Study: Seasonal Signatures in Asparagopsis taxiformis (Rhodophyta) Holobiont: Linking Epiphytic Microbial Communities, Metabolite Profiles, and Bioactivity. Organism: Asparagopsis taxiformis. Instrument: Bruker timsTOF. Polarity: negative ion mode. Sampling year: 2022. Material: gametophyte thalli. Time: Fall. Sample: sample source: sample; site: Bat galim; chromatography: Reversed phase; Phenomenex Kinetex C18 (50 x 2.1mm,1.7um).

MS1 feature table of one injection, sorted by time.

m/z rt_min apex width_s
936.823 9.29 2.8e3 10
484.438 9.29 2.4e3 10
476.276 9.29 2.2e3 28
668.319 9.29 1.5e3 32
242.790 9.32 3.2e3 150
196.843 9.32 1.6e3 13
456.274 9.32 1.4e3 20
820.862 9.34 5.4e3 6
818.864 9.34 4.2e3 8
910.801 9.34 2.9e3 6
617.203 9.34 1.2e3 15
526.241 9.39 3.7e3 6
323.259 9.39 3.0e3 17
154.948 9.39 1.8e3 54
489.191 9.42 3.5e3 65
332.729 9.42 3.4e3 18
228.834 9.42 1.4e3 25
583.242 9.45 5.5e3 10
447.239 9.45 1.9e3 40
271.255 9.45 1.9e3 11
599.545 9.48 2.4e3 15
657.199 9.48 2.1e3 49
429.178 9.48 2.1e3 18
172.958 9.48 1.8e3 40
103.004 9.51 1.8e3 22
659.200 9.51 1.1e3 12
443.142 9.54 1.2e3 11
282.281 9.57 1.9e3 11
297.280 9.57 1.9e3 9
729.626 9.57 1.6e3 26
421.281 9.57 1.6e3 27
612.333 9.57 1.3e3 11
470.970 9.60 3.8e3 11
652.288 9.60 1.8e3 7
563.249 9.63 1.4e3 37
597.256 9.66 3.0e3 7
328.286 9.66 2.6e3 10
382.370 9.66 2.5e3 10
720.296 9.69 3.5e3 10
428.375 9.72 2.4e3 9
625.560 9.74 2.4e3 12
435.298 9.74 1.5e3 76
511.261 9.74 1.4e3 30
383.175 9.74 1.3e3 16
188.906 9.77 5.5e3 18
782.889 9.77 4.2e3 6
874.824 9.77 3.8e3 6
548.429 9.77 3.7e3 11
784.889 9.77 2.9e3 6
130.944 9.77 1.9e3 128
196.843 9.79 1.8e3 28
493.390 9.82 3.3e3 6
482.969 9.84 4.1e3 11
459.328 9.84 2.3e3 13
569.867 9.84 1.5e3 10
634.284 9.84 1.3e3 11
282.281 9.87 2.3e3 8
496.282 9.90 5.5e3 16
391.022 9.90 5.0e3 15
556.302 9.90 4.2e3 15
612.273 9.90 3.3e3 10
488.258 9.90 3.1e3 11
536.295 9.90 2.1e3 11
405.037 9.93 3.8e3 13
305.003 9.93 2.1e3 13
345.016 9.93 2.0e3 12
332.297 9.96 3.7e3 15
680.319 9.96 3.5e3 18
666.303 9.96 3.4e3 16
757.656 9.96 2.3e3 6
477.280 10.01 1.8e3 13
560.278 10.01 1.4e3 8
463.343 10.04 4.4e3 7
353.216 10.07 2.2e3 14
442.265 10.07 1.5e3 35
908.783 10.09 2.6e3 9
397.333 10.09 1.4e3 7
720.322 10.12 1.6e3 22
478.357 10.15 5.2e3 14
136.892 10.15 2.8e3 93
239.061 10.15 2.1e3 7
351.203 10.18 4.0e3 123
381.374 10.18 1.5e3 21
459.327 10.21 4.8e3 9
221.155 10.21 1.7e3 44
441.263 10.24 4.6e3 58
453.395 10.24 3.8e3 13
328.287 10.24 3.5e3 9
626.272 10.24 2.7e3 12
493.354 10.24 2.3e3 9
406.289 10.24 2.2e3 58
734.311 10.24 2.0e3 9
282.281 10.24 1.3e3 19
260.842 10.24 1.3e3 37
585.224 10.27 2.8e3 13
465.308 10.27 2.5e3 70
367.262 10.27 1.5e3 34
310.282 10.30 3.6e3 7
138.940 10.33 5.0e3 9
465.188 10.33 3.8e3 34
577.404 10.39 2.1e3 87
367.232 10.39 2.0e3 16
365.265 10.42 3.6e3 36
221.155 10.42 1.8e3 53
332.294 10.45 2.3e3 29
678.278 10.45 2.3e3 42
677.281 10.45 2.1e3 50
839.589 10.45 1.9e3 11
825.573 10.45 1.6e3 12
391.021 10.48 2.7e3 12
819.540 10.48 2.3e3 27
476.276 10.48 2.3e3 22
496.282 10.48 2.0e3 14
556.309 10.48 1.5e3 62
829.568 10.51 5.1e3 27
843.584 10.51 4.4e3 31
699.419 10.51 3.5e3 7
679.277 10.51 2.7e3 113
556.268 10.51 2.3e3 36
720.321 10.51 2.2e3 18
680.318 10.54 1.2e3 11
186.926 10.56 1.4e3 9
669.411 10.60 4.7e3 9
536.383 10.60 1.8e3 25
701.262 10.63 4.9e3 29
727.418 10.63 3.4e3 7
818.309 10.66 5.3e3 31
734.310 10.66 3.6e3 15
523.394 10.66 3.3e3 62
328.286 10.66 3.2e3 11
699.264 10.66 2.7e3 29
570.511 10.66 2.2e3 9
557.267 10.66 1.4e3 13
475.345 10.69 3.7e3 11
665.490 10.69 2.1e3 85
808.279 10.69 1.5e3 15
404.328 10.69 1.5e3 35
345.285 10.69 1.4e3 13
695.427 10.72 4.1e3 7
736.290 10.72 3.7e3 17
725.448 10.72 2.8e3 35
118.918 10.75 4.9e3 125
282.281 10.75 3.9e3 11
732.295 10.75 3.1e3 9
344.281 10.75 3.1e3 15
833.678 10.75 3.1e3 82
691.288 10.75 1.9e3 26
395.390 10.75 1.9e3 22
279.813 10.75 1.7e3 41
534.304 10.78 3.7e3 6
353.343 10.78 2.8e3 24
144.965 10.78 2.3e3 148
196.843 10.82 3.7e3 13
258.844 10.82 3.3e3 24
539.392 10.82 1.7e3 26
260.842 10.82 1.7e3 15
787.557 10.82 1.6e3 15
536.175 10.85 4.9e3 8
652.589 10.85 3.1e3 32
198.840 10.85 2.2e3 15
481.303 10.85 2.1e3 115
114.934 10.85 1.9e3 70
591.430 10.85 1.6e3 45
467.233 10.88 3.6e3 57
443.142 10.88 3.0e3 60
292.892 10.88 2.8e3 8
655.508 10.88 2.6e3 35
657.335 10.88 2.5e3 37
669.604 10.88 2.2e3 31
698.595 10.88 2.0e3 26
773.634 10.88 1.8e3 38
801.574 10.88 1.4e3 24
282.252 10.88 1.4e3 37
540.329 10.88 1.3e3 24
669.412 10.91 4.5e3 11
602.235 10.91 4.2e3 9
727.417 10.91 2.3e3 13
695.393 10.91 2.2e3 26
657.412 10.91 2.0e3 11
779.518 10.91 1.5e3 19
221.067 10.94 4.5e3 56
705.219 10.94 2.6e3 15
320.999 10.94 2.3e3 9
771.442 10.94 2.0e3 38
755.424 10.94 2.0e3 31
618.281 10.94 1.8e3 13
623.352 10.94 1.8e3 33
720.158 10.94 1.7e3 9
605.446 10.94 1.5e3 42
115.040 10.94 1.4e3 24
579.396 10.94 1.4e3 50
433.263 10.94 1.3e3 24
481.427 10.97 5.5e3 7
719.550 10.97 4.9e3 16
850.506 10.97 4.7e3 27
525.311 10.97 4.3e3 58
299.045 10.97 4.2e3 54
738.220 10.97 3.7e3 13
864.521 10.97 3.6e3 22
740.218 10.97 3.5e3 13
357.320 10.97 3.5e3 49
737.470 10.97 3.3e3 43
765.556 10.97 3.2e3 34
103.004 10.97 3.1e3 44
718.613 10.97 2.9e3 17
735.528 10.97 2.9e3 56
459.349 10.97 2.7e3 13
187.877 10.97 2.6e3 45
174.077 10.97 2.6e3 39
633.288 10.97 2.5e3 27
561.439 10.97 2.5e3 52
718.693 10.97 2.3e3 7
719.182 10.97 2.3e3 7
718.861 10.97 2.3e3 9
705.748 10.97 2.2e3 7
199.171 10.97 2.2e3 67
705.641 10.97 2.2e3 7
704.839 10.97 2.2e3 13
705.712 10.97 2.2e3 7
704.939 10.97 2.2e3 11
718.794 10.97 2.2e3 11
797.556 10.97 2.1e3 22
725.404 10.97 2.1e3 9
704.667 10.97 2.1e3 11
705.784 10.97 2.1e3 11
718.661 10.97 2.1e3 11
719.814 10.97 2.0e3 9
487.269 10.97 2.0e3 51
704.741 10.97 2.0e3 11
705.677 10.97 1.9e3 10
720.021 10.97 1.8e3 11
699.411 10.97 1.7e3 26
719.985 10.97 1.7e3 11
325.185 10.97 1.4e3 17
469.288 10.97 1.4e3 27
265.148 10.97 1.2e3 20
549.384 11.00 5.1e3 69
509.262 11.00 5.1e3 55
721.500 11.00 4.5e3 30
899.477 11.00 4.3e3 9
647.307 11.00 4.0e3 24
537.394 11.00 4.0e3 32
759.618 11.00 3.8e3 51
100.934 11.00 3.8e3 102
515.282 11.00 3.7e3 33
755.528 11.00 3.6e3 28
840.478 11.00 3.6e3 28
804.501 11.00 3.5e3 24
731.438 11.00 3.3e3 20
141.017 11.00 3.3e3 53
710.266 11.00 3.2e3 15
485.272 11.00 3.1e3 67
479.306 11.00 3.1e3 57
945.481 11.00 3.0e3 9
845.637 11.00 3.0e3 33
666.540 11.00 3.0e3 55
718.574 11.00 2.6e3 16
383.175 11.00 2.5e3 63
719.612 11.00 2.4e3 11
717.573 11.00 2.4e3 33
129.056 11.00 2.3e3 65
704.767 11.00 2.3e3 9
705.501 11.00 2.2e3 13
718.720 11.00 2.2e3 13
517.283 11.00 2.2e3 55
719.070 11.00 2.1e3 13
719.790 11.00 2.1e3 9
363.185 11.00 2.0e3 107
705.657 11.00 2.0e3 13
704.802 11.00 1.9e3 11
171.103 11.00 1.9e3 67
719.846 11.00 1.9e3 11
705.462 11.00 1.9e3 11
705.883 11.00 1.8e3 9
797.444 11.00 1.8e3 41
705.910 11.00 1.8e3 13
621.353 11.00 1.8e3 22
477.387 11.00 1.7e3 34
757.427 11.00 1.6e3 24
171.139 11.00 1.6e3 35
343.268 11.00 1.6e3 79
425.186 11.00 1.6e3 30
531.374 11.00 1.5e3 30
696.614 11.00 1.5e3 12
749.543 11.00 1.5e3 26
671.297 11.00 1.5e3 28
236.106 11.00 1.4e3 106
774.637 11.00 1.3e3 15
835.558 11.03 4.2e3 9
555.310 11.03 4.0e3 55
553.312 11.03 3.6e3 69
715.422 11.03 3.2e3 14
746.347 11.03 3.2e3 23
539.327 11.03 3.0e3 51
614.358 11.03 2.8e3 61
611.384 11.03 2.7e3 47
455.272 11.03 2.5e3 43
228.833 11.03 2.1e3 95
747.545 11.03 1.9e3 42
722.302 11.03 1.8e3 14
799.556 11.03 1.8e3 13
502.419 11.03 1.8e3 15
645.514 11.03 1.8e3 55
237.099 11.03 1.8e3 51
601.355 11.03 1.7e3 22
671.351 11.03 1.7e3 22
680.319 11.03 1.6e3 21
779.573 11.03 1.5e3 26
340.324 11.03 1.5e3 18
756.426 11.03 1.4e3 9
670.606 11.03 1.2e3 12
161.101 11.07 5.2e3 54
419.152 11.07 4.7e3 36
732.331 11.07 3.8e3 23
403.325 11.07 3.7e3 80
501.417 11.07 3.0e3 53
121.030 11.07 3.0e3 24
597.489 11.07 2.4e3 23
631.289 11.07 2.2e3 104
311.118 11.07 2.1e3 72
411.170 11.07 2.0e3 114
725.499 11.07 1.9e3 19
569.284 11.07 1.7e3 32
580.304 11.07 1.3e3 6
260.842 11.07 1.3e3 13
711.121 11.07 1.2e3 6
182.989 11.10 4.4e3 147
709.408 11.10 4.3e3 5
241.075 11.10 4.3e3 65
555.268 11.10 3.9e3 49
681.413 11.10 2.0e3 6
307.196 11.11 3.9e3 78
529.463 11.11 2.4e3 61
599.370 11.11 1.8e3 36
486.272 11.11 1.3e3 9
127.001 11.13 3.4e3 56
367.300 11.13 3.2e3 23
585.360 11.13 2.7e3 64
585.224 11.13 2.3e3 44
479.484 11.16 1.9e3 40
277.182 11.16 1.1e3 9
660.311 11.19 1.8e3 14
656.317 11.22 5.0e3 28
343.020 11.22 2.6e3 6
130.944 11.22 2.0e3 22
320.999 11.24 1.9e3 10
302.989 11.24 1.5e3 5
769.485 11.24 1.3e3 11
620.282 11.30 4.0e3 7
473.296 11.30 3.8e3 6
529.354 11.32 2.3e3 6
672.274 11.37 4.7e3 11
391.022 11.37 1.9e3 8
326.271 11.37 1.7e3 9
640.303 11.40 3.6e3 16
476.276 11.40 2.7e3 11
556.303 11.40 1.4e3 9
496.283 11.42 2.3e3 10
517.291 11.42 2.0e3 10
491.374 11.47 2.7e3 6
445.369 11.47 2.1e3 6
505.391 11.49 2.2e3 5
140.938 11.51 2.5e3 9
437.319 11.51 2.0e3 5
720.296 11.51 1.7e3 8
114.896 11.55 2.5e3 4
116.894 11.57 3.0e3 7
234.921 11.57 2.6e3 18
519.244 11.57 1.9e3 6
517.245 11.57 1.8e3 6
161.101 11.57 1.4e3 8
170.846 11.57 1.1e3 10
314.894 11.59 2.4e3 15
174.954 11.59 2.3e3 19
184.864 11.59 1.6e3 20
316.890 11.61 2.8e3 18
374.861 11.63 2.1e3 13
256.923 11.63 1.5e3 9
254.927 11.63 1.4e3 7
154.948 11.64 4.6e3 28
239.912 11.64 2.7e3 15
156.944 11.64 1.5e3 18
240.909 11.66 5.3e3 13
376.857 11.66 4.5e3 12
378.853 11.66 3.5e3 12
300.875 11.66 1.9e3 6
380.848 11.66 1.7e3 6
290.904 11.66 1.6e3 10
381.014 11.66 1.4e3 5
176.950 11.68 3.9e3 20
298.879 11.68 2.9e3 8
100.968 11.68 2.2e3 13
382.841 11.70 1.8e3 11
136.892 11.71 3.0e3 17
384.836 11.71 1.7e3 10
261.060 11.71 1.2e3 10
180.941 11.73 3.6e3 12
200.893 11.73 1.9e3 10
525.212 11.73 1.4e3 7
158.939 11.75 2.5e3 13
